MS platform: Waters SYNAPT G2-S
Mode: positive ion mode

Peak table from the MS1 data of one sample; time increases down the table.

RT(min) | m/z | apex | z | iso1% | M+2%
4.57 | 205.928 | 5.2e2 | - | - | -
4.60 | 286.122 | 2.3e3 | 1 | 25 | -
4.60 | 182.057 | 9.4e2 | - | - | -
4.60 | 427.136 | 9.1e2 | - | - | -
4.60 | 177.102 | 5.1e2 | - | - | -
4.60 | 531.869 | 4.8e2 | - | - | -
4.60 | 817.855 | 4.6e2 | - | - | -
4.62 | 128.018 | 7.1e2 | - | - | -
4.62 | 212.079 | 6.1e2 | - | - | -
4.62 | 188.128 | 5.7e2 | - | - | -
4.62 | 242.078 | 5.7e2 | - | - | -
4.62 | 614.927 | 5.3e2 | - | - | -
4.62 | 255.134 | 4.6e2 | - | - | -
4.64 | 326.947 | 1.3e3 | - | - | -
4.64 | 652.887 | 1.1e3 | 1 | 25 | 51
4.64 | 340.102 | 9.9e2 | - | - | -
4.64 | 262.164 | 7.1e2 | - | - | -
4.64 | 674.870 | 5.7e2 | - | - | -
4.64 | 458.176 | 5.5e2 | - | - | -
4.64 | 664.037 | 4.2e2 | - | - | -
4.65 | 239.139 | 1.4e3 | - | - | -
4.65 | 489.916 | 1.2e3 | - | - | -
4.65 | 145.050 | 1.1e3 | - | - | -
4.65 | 199.108 | 9.8e2 | - | - | -
4.65 | 701.993 | 8.0e2 | - | - | -
4.65 | 777.897 | 5.9e2 | 1 | 32 | 63
4.67 | 451.961 | 1.5e3 | 1 | 15 | 32
4.67 | 376.049 | 8.3e2 | - | - | -
4.67 | 739.942 | 7.0e2 | 1 | 59 | 52
4.67 | 164.070 | 6.3e2 | - | - | -
4.69 | 304.299 | 1.9e3 | - | - | -
4.69 | 444.161 | 1.3e3 | 1 | 22 | -
4.69 | 288.992 | 1.2e3 | - | - | -
4.69 | 576.976 | 8.8e2 | 1 | 31 | -
4.69 | 206.102 | 8.2e2 | - | - | -
4.69 | 124.024 | 6.3e2 | - | - | -
4.69 | 104.071 | 5.6e2 | - | - | -
4.69 | 273.004 | 4.1e2 | - | - | -
4.71 | 248.149 | 2.3e3 | 1 | 14 | -
4.71 | 539.019 | 2.3e3 | 1 | 19 | 34
4.71 | 163.978 | 1.9e3 | - | - | -
4.71 | 241.154 | 1.7e3 | 1 | 10 | -
4.71 | 144.102 | 1.5e3 | - | - | -
4.71 | 360.362 | 1.4e3 | 1 | 33 | -
4.71 | 789.048 | 1.0e3 | 1 | 32 | 75
4.71 | 701.986 | 9.1e2 | 1 | 40 | 40
4.71 | 626.079 | 4.3e2 | - | - | -
4.71 | 473.930 | 4.2e2 | - | - | -
4.71 | 226.143 | 4.2e2 | - | - | -
4.72 | 204.134 | 2.4e3 | - | - | -
4.72 | 130.086 | 1.7e3 | - | - | -
4.72 | 341.026 | 1.4e3 | 1 | 21 | 14
4.72 | 311.159 | 1.3e3 | - | - | -
4.72 | 827.004 | 1.1e3 | - | - | -
4.72 | 337.089 | 1.1e3 | 1 | 18 | 14
4.72 | 251.036 | 1.0e3 | - | - | -
4.72 | 501.064 | 8.9e2 | - | - | -
4.72 | 376.051 | 7.9e2 | - | - | -
4.72 | 271.059 | 7.8e2 | - | - | -
4.72 | 285.155 | 7.7e2 | - | - | -
4.72 | 325.138 | 7.6e2 | - | - | -
4.72 | 141.066 | 7.4e2 | - | - | -
4.72 | 829.001 | 6.3e2 | - | - | -
4.72 | 148.097 | 6.2e2 | - | - | -
4.72 | 228.145 | 5.8e2 | - | - | -
4.72 | 398.021 | 5.0e2 | - | - | -
4.72 | 212.103 | 4.7e2 | - | - | -
4.72 | 158.092 | 4.5e2 | - | - | -
4.72 | 491.917 | 4.0e2 | - | - | -
4.74 | 213.098 | 1.2e3 | - | - | -
4.74 | 227.042 | 7.4e2 | - | - | -
4.74 | 293.063 | 6.9e2 | - | - | -
4.74 | 705.379 | 5.0e2 | 1 | 37 | -
4.76 | 127.039 | 2.3e3 | 1 | 10 | -
4.76 | 811.031 | 5.6e2 | - | - | -
4.76 | 130.050 | 4.6e2 | - | - | -
4.76 | 773.072 | 4.4e2 | - | - | -
4.77 | 348.929 | 1.6e3 | - | - | -
4.77 | 398.032 | 9.7e2 | - | - | -
4.77 | 511.898 | 6.3e2 | - | - | -
4.77 | 303.069 | 5.8e2 | - | - | -
4.77 | 139.049 | 4.8e2 | - | - | -
4.79 | 148.004 | 1.4e3 | - | - | -
4.79 | 325.053 | 1.3e3 | - | - | -
4.79 | 363.007 | 1.0e3 | - | - | -
4.79 | 411.163 | 5.7e2 | 1 | 27 | -
4.81 | 211.069 | 1.6e3 | - | - | -
4.81 | 414.958 | 1.5e3 | - | - | -
4.81 | 190.024 | 9.1e2 | - | - | -
4.81 | 725.957 | 7.3e2 | - | - | -
4.81 | 203.053 | 5.9e2 | - | - | -
4.81 | 187.958 | 5.4e2 | - | - | -
4.81 | 241.119 | 5.1e2 | - | - | -
4.83 | 349.965 | 2.3e3 | - | - | -
4.83 | 502.061 | 2.2e3 | - | - | -
4.83 | 660.967 | 2.2e3 | - | - | -
4.83 | 403.049 | 2.1e3 | - | - | -
4.83 | 347.034 | 2.1e3 | - | - | -
4.83 | 649.058 | 1.9e3 | - | - | -
4.83 | 321.115 | 1.8e3 | - | - | -
